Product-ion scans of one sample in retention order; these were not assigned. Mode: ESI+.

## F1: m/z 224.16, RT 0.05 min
149.11:5 163.17:1 165.12:3 167.06:3 168.97:1 177.15:1 179.10:1 181.20:1 195.09:1 205.12:5 207.05:1 224.16:100

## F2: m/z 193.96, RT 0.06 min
135.29:2 151.22:2 153.28:1 163.07:1 165.14:2 166.07:1 167.07:1 175.07:5 175.97:1 177.03:1 184.07:1 191.19:1 194.11:100

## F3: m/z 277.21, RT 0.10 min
149.08:21 150.13:4 161.17:8 183.12:7 203.06:30 217.14:6 221.11:14 222.07:6 235.19:73 235.74:5 236.17:8 259.15:6 277.11:100 277.59:11

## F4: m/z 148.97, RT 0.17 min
107.43:1 121.43:3 130.18:2 131.10:4 147.19:1 149.15:100

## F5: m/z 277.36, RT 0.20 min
149.07:16 161.18:7 176.03:3 203.04:32 204.13:4 221.08:21 222.02:4 235.20:66 235.70:7 236.21:13 252.82:3 259.07:4 277.19:100 277.66:10

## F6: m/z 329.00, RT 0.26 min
99.41:16 175.01:54 175.48:4 176.07:5 176.99:23 250.97:54 251.49:4 251.96:16 252.96:100 253.41:9 253.98:3 311.12:3 327.07:2 329.15:7

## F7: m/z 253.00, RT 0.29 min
98.02:3 99.39:44 99.83:4 174.96:95 175.45:6 176.06:15 177.00:100 177.48:9

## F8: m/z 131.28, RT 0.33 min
101.45:100 101.92:5

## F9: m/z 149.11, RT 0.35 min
106.95:1 121.51:2 130.14:3 131.14:3 132.28:1 147.49:2 149.13:100

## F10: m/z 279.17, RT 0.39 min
149.12:100 149.57:11 150.15:6 205.03:74 205.51:6 206.05:4 223.07:6 236.15:2 261.21:3 279.19:6

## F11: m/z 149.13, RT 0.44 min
107.42:2 121.22:1 130.22:5 130.71:1 131.25:7 132.19:2 149.12:100

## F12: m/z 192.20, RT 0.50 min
133.28:1 146.12:1 149.16:1 163.18:1 163.94:1 165.18:1 173.10:2 173.97:1 175.13:1 192.17:100

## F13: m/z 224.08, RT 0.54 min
149.06:2 150.14:1 163.00:1 165.03:2 167.10:2 177.16:1 177.98:1 182.85:1 195.21:1 205.13:2 206.04:2 207.19:1 209.07:1 224.12:100

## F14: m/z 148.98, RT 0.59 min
121.44:2 130.18:2 131.08:3 149.15:100

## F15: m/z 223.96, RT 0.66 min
145.07:1 149.09:3 165.06:4 167.13:2 177.07:1 183.10:1 201.05:1 204.41:1 205.11:4 206.03:1 224.10:100

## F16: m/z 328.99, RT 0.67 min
99.40:15 174.99:43 175.45:3 176.06:5 177.01:24 250.98:55 251.99:14 252.97:100 253.45:7 253.91:3 329.19:10

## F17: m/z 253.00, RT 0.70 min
98.32:2 99.40:56 99.89:5 174.99:100 176.00:32 176.96:94 177.48:8 177.94:8 222.95:3

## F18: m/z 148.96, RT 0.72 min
57.95:1 119.53:1 121.45:1 130.19:2 131.18:13 131.67:1 147.45:3 149.12:100

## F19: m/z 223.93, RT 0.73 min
149.15:4 150.11:1 165.14:2 167.06:4 177.12:1 187.21:1 200.97:1 205.16:3 205.98:2 207.10:1 224.11:100

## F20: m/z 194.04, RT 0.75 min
117.37:1 133.23:1 135.31:3 136.18:1 137.08:1 149.17:1 151.20:1 165.14:1 175.09:5 175.98:1 177.01:2 194.12:100

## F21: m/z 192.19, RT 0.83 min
133.22:2 146.13:1 149.13:1 173.01:2 175.12:1 192.10:100 192.58:10

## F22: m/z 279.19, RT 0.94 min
149.11:100 149.57:11 150.13:7 205.08:89 205.58:6 206.05:4 223.06:6 236.09:3 279.06:8

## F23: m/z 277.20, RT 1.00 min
149.10:15 161.15:8 183.10:6 201.12:3 203.05:26 204.03:5 217.11:3 221.13:21 222.07:2 235.16:75 235.74:6 236.18:8 259.12:9 277.20:100

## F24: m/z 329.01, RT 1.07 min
99.42:16 174.98:61 175.47:4 176.38:5 176.99:25 187.06:3 199.21:3 215.11:3 250.96:70 251.98:20 253.00:100 253.50:8 311.01:3 329.19:9

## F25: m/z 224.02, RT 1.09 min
123.15:1 149.15:4 150.09:1 165.01:5 167.01:2 177.00:1 188.07:1 189.13:1 201.02:1 205.07:4 207.07:1 211.95:1 224.12:100

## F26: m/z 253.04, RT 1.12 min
99.41:65 99.90:5 175.02:84 175.63:9 176.12:6 177.00:100 177.52:9

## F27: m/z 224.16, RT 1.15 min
104.95:1 149.19:5 162.08:1 165.07:4 167.13:1 169.07:1 177.17:1 195.12:1 196.07:1 205.12:3 206.14:1 207.14:1 224.11:100

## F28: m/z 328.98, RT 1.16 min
99.42:13 174.99:51 175.46:4 175.96:3 176.98:30 177.45:2 250.96:48 251.96:20 252.94:100 253.43:7 253.95:5 309.95:2 311.23:4 329.12:5

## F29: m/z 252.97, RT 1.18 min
98.80:7 99.38:72 99.84:7 174.99:91 175.46:12 176.07:13 176.99:100 177.49:8

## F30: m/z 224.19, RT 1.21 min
149.17:5 150.20:1 163.14:1 165.14:3 167.08:2 168.03:1 195.11:1 203.84:1 205.06:3 205.99:1 207.22:3 221.03:1 224.11:100 224.55:11

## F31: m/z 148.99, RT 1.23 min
121.32:2 130.28:3 130.61:1 131.16:4 131.54:1 149.15:100

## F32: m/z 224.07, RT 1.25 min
149.15:4 153.17:1 165.10:5 166.10:1 167.05:2 177.16:1 178.99:1 187.21:1 195.14:1 205.16:3 207.14:1 224.12:100

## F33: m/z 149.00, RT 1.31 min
107.43:2 120.17:2 130.16:5 131.13:8 131.48:2 132.04:1 147.07:1 149.12:100

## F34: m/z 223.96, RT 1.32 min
121.22:1 149.11:3 149.99:1 165.09:3 167.03:3 179.19:1 181.07:1 200.95:1 205.07:3 205.91:2 207.06:1 224.11:100

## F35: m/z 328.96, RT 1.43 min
99.37:8 175.01:44 175.47:4 175.94:4 176.94:16 251.00:41 251.98:14 252.95:100 253.43:8 253.89:2 281.92:3 284.19:3 311.12:2 329.10:8

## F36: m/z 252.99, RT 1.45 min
99.38:63 99.85:5 101.41:4 174.95:100 175.92:18 176.33:4 177.03:89 177.49:9 177.95:4

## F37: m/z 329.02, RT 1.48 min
99.39:13 175.04:40 175.61:4 176.99:19 250.95:57 251.91:16 252.95:100 253.45:7 253.97:3 329.18:8

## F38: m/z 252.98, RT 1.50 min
99.41:53 99.80:10 174.96:100 175.46:8 175.95:8 176.98:60 177.48:8 178.45:2

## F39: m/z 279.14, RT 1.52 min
149.12:100 149.58:12 150.06:4 205.03:76 205.53:7 206.04:3 223.09:7 279.19:9

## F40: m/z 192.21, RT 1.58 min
133.26:1 146.09:1 149.09:1 150.19:1 173.08:2 174.02:1 175.15:1 192.17:100

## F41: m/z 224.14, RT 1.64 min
149.15:4 165.05:5 167.12:2 177.10:1 178.07:1 187.07:1 189.05:1 201.95:1 204.08:1 205.15:3 205.92:2 207.08:1 222.07:1 224.12:100

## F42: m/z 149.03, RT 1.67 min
130.13:1 131.15:12 131.61:1 132.07:2 137.45:1 149.14:100

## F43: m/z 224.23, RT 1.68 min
149.15:5 151.20:1 165.10:3 167.06:1 177.16:1 179.16:1 182.97:1 203.07:1 205.08:3 206.00:1 207.11:2 224.13:100 224.62:9

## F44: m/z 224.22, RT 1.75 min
149.14:3 165.09:2 167.16:2 191.07:1 195.03:1 195.91:1 205.97:1 207.08:2 224.13:100

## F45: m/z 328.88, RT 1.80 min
99.41:10 175.00:37 175.45:6 176.06:5 177.00:23 250.95:66 251.93:17 252.94:100 253.45:6 253.97:2 309.82:3 310.95:3 329.09:11

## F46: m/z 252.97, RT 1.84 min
99.43:52 99.89:7 174.99:100 175.79:17 176.29:3 176.97:69 177.51:5

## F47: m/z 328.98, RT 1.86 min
99.35:8 175.01:43 175.57:2 176.03:3 176.98:25 251.03:58 251.97:12 252.97:100 253.48:6 253.98:2 312.95:2 329.25:7

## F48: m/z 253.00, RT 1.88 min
98.70:4 99.41:71 99.92:7 101.44:5 174.97:100 175.47:7 175.97:23 176.98:97 177.44:8

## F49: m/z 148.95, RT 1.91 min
120.45:1 121.32:2 130.18:9 131.21:7 131.99:1 149.11:100

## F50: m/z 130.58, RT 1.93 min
112.32:100 130.19:81

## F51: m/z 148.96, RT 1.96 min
107.46:1 121.22:1 130.14:12 131.15:9 132.19:2 139.19:2 147.06:4 149.13:100

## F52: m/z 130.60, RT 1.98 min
112.30:100 112.56:15 113.44:67 119.07:63 130.21:60

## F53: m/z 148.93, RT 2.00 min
121.28:4 130.39:4 131.13:9 131.53:2 149.14:100

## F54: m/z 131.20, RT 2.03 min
113.12:100

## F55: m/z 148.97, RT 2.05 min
93.53:2 130.19:3 131.21:8 149.12:100

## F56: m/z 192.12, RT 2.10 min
59.06:1 134.11:1 146.06:1 147.12:1 148.94:1 150.12:1 163.94:1 172.97:2 175.24:1 192.13:100

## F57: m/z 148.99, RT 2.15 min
101.23:1 107.36:2 127.09:1 130.16:1 131.16:8 131.68:1 131.98:1 144.57:1 147.19:1 149.16:100

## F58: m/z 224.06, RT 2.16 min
149.17:2 165.09:3 166.13:1 167.01:1 178.18:1 179.08:1 205.08:2 206.15:1 207.15:1 224.09:100

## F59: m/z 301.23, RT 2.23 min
180.89:1 182.07:1 218.20:1 245.08:2 249.20:1 256.82:1 261.07:1 272.09:1 282.07:1 283.08:3 298.92:1 301.13:100 301.61:11

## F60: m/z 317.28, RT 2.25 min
105.32:2 142.95:4 147.19:3 241.95:4 245.07:4 258.07:2 262.07:5 274.75:7 288.06:5 293.95:3 297.89:3 299.14:12 313.82:5 317.12:100

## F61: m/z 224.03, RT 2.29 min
149.10:2 150.06:2 165.13:2 167.10:1 178.04:1 187.01:1 205.08:4 206.14:1 207.04:1 224.11:100

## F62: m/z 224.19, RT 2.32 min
147.20:1 149.20:2 165.09:3 169.10:1 179.18:1 183.03:1 188.19:1 189.15:1 204.74:2 205.21:3 206.05:2 207.19:1 224.12:100 224.58:9

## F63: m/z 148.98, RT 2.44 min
120.22:1 125.20:2 130.22:3 131.22:5 132.03:1 138.70:1 149.14:100

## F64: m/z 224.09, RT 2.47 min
149.13:3 159.07:1 165.06:5 167.06:1 179.08:1 182.95:1 205.17:3 206.10:1 207.17:2 224.11:100

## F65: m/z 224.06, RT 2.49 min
149.12:2 165.09:4 167.08:2 195.14:1 205.10:3 206.09:1 224.10:100

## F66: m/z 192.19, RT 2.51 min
133.23:2 146.11:1 149.08:1 150.19:1 163.09:1 173.02:1 175.07:1 180.07:1 192.13:100 192.57:10

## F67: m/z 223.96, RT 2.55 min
149.19:2 165.07:4 167.13:1 168.03:1 177.08:1 200.01:1 205.21:2 206.10:1 224.11:100

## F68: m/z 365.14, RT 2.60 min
202.98:2 247.44:3 274.98:5 278.19:2 282.70:2 287.77:3 305.08:3 327.10:3 328.10:4 329.27:3 346.06:6 347.11:8 348.03:8 365.14:100

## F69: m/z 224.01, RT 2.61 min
149.10:2 165.08:4 167.04:1 169.09:1 174.02:1 180.95:1 182.95:1 187.10:1 205.06:3 205.96:1 224.12:100

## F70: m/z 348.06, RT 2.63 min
209.07:22 234.95:12 265.94:24 271.95:45 272.41:2 275.13:100 275.57:8 311.18:50 311.45:9 311.75:3 322.58:35 323.04:2 328.96:27

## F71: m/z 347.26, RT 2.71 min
223.07:14 245.19:10 259.10:11 293.34:36 293.81:2 299.01:76 299.43:8 317.06:100 317.52:11 347.18:4

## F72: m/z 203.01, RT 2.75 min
157.95:1 161.21:10 166.96:2 168.07:1 169.94:1 174.02:1 175.07:1 185.05:6 186.07:1 187.07:1 190.95:3 192.44:1 200.01:3 203.06:100

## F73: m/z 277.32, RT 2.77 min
149.08:13 173.93:6 203.08:24 204.70:6 221.10:14 227.96:8 235.16:62 235.59:7 236.13:10 245.92:5 258.04:10 259.08:8 277.10:100 277.55:13

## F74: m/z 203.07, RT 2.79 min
143.07:84 143.54:4 203.06:100

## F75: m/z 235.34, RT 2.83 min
174.82:11 178.44:2 179.19:100 179.48:10 179.69:5 180.23:18 234.94:11

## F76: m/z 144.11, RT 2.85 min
97.91:1 116.00:1 144.21:100

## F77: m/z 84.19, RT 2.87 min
83.72:40 84.69:100

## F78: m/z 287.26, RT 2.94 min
144.23:100 144.68:10 145.21:10 241.93:2 251.06:9 269.09:4 287.17:19 287.55:4

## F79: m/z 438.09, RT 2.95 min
305.99:7 319.00:28 332.01:21 333.07:9 342.46:15 348.05:49 349.06:8 364.03:11 394.02:100 394.46:9 395.09:7 419.86:7 421.02:45 421.42:5

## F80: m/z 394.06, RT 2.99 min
146.20:12 199.85:16 209.82:11 225.95:13 253.97:100 254.40:11 272.02:88 273.17:24 280.96:27 289.94:10 304.11:25 339.86:18 348.08:99 358.18:11

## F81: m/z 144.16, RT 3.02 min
56.04:1 59.05:1 97.34:1 115.16:1 124.07:1 125.33:5 126.16:1 142.14:1 144.21:100

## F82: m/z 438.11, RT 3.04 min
305.96:58 307.08:13 319.00:100 320.08:17 322.09:69 332.00:94 348.10:25 392.95:13 393.94:15 410.01:13 418.93:28 420.00:26 420.98:89 421.40:26

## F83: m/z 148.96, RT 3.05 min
102.32:2 130.27:4 131.12:10 131.49:2 132.19:1 149.10:100

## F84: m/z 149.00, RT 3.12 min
60.95:1 87.92:2 88.69:2 107.44:2 130.13:2 131.22:4 149.12:100

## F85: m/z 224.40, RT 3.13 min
139.07:1 145.07:1 149.08:3 165.17:4 166.18:1 167.04:1 168.99:1 179.16:1 195.07:1 205.13:1 207.01:2 224.09:100 224.52:12

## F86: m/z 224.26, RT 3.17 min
149.04:3 165.04:3 167.11:1 177.07:1 179.17:1 182.95:1 195.12:1 205.08:2 206.03:1 207.05:3 224.10:100 224.54:12

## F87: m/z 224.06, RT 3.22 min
137.44:1 149.06:1 165.08:4 167.04:1 200.99:1 205.06:1 206.09:1 207.14:1 224.12:100

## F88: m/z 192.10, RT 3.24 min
88.54:4 89.04:1 133.24:1 145.17:11 145.59:1 146.15:2 147.13:1 149.07:1 163.20:1 165.12:1 173.04:2 175.09:1 192.14:100

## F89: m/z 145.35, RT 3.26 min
61.15:100 61.65:5 128.07:46

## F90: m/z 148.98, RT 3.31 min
103.43:2 107.40:3 130.12:2 130.57:2 131.29:5 131.71:1 132.32:2 133.06:1 149.11:100

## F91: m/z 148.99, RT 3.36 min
87.51:1 125.20:1 130.21:4 131.15:4 149.15:100

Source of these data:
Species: Heteropterys umbellata
Mass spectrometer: Amazon SL (Bruker Daltonics amaZon series)
Study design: Leaf extracts of Heteropterys umbellata (Malpighiaceae) collected in two Brazilian states were profiled by untargeted LC-MS/MS. The design allows comparing plants from the two collection sites.
Extract: ethanol-water (4:1)
Material: leaves
Setting: Minas Gerais, Brazil
Method: LC-MS/MS positive ESI, C18, ion trap
Study: Heteropterys umbellata (Malpighiaceae) plant extracts
Tags: Malpighiaceae, Plants, Untargeted
